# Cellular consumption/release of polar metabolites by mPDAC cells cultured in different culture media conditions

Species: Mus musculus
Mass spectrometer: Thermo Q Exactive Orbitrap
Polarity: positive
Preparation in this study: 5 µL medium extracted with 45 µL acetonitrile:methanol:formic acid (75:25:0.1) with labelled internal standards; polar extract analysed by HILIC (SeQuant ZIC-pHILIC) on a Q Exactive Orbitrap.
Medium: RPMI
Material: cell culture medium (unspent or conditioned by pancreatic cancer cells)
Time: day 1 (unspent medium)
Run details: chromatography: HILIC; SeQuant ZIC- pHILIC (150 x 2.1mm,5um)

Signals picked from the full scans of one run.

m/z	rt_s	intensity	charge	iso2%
490.121	575	1.3e5	-	-
320.115	576	4.1e5	-	-
407.077	576	2.8e5	-	-
72.056	576	2.1e5	-	-
85.204	576	1.7e5	-	-
134.092	577	6.1e5	-	-
132.047	577	4.4e5	-	-
134.073	577	4.1e5	-	-
323.001	577	2.6e5	-	-
586.852	577	2.0e5	-	-
113.199	577	1.3e5	-	-
132.092	578	5.2e5	-	-
301.075	578	5.1e5	-	-
148.043	578	4.9e5	-	-
260.173	578	4.9e5	-	-
424.125	578	4.2e5	-	-
244.087	578	3.9e5	-	-
292.153	578	3.0e5	-	-
281.030	578	2.9e5	-	-
270.166	578	2.4e5	-	-
84.044	579	5.6e5	-	-
185.131	579	4.0e5	-	-
495.077	579	3.8e5	-	-
497.179	579	2.3e5	-	-
385.151	581	6.4e5	-	-
284.080	581	6.0e5	-	-
225.157	581	3.9e5	-	-
148.097	581	3.5e5	-	-
397.123	581	3.4e5	-	-
163.061	581	2.1e5	-	-
415.212	581	1.6e5	-	-
212.114	582	3.1e5	-	-
79.029	582	2.1e5	-	-
145.050	584	3.0e5	-	-
191.041	585	4.6e5	-	-
515.190	587	6.6e5	-	-
638.331	587	5.2e5	-	-
167.680	587	3.2e5	-	-
82.284	587	2.9e5	-	-
130.028	588	5.2e5	-	-
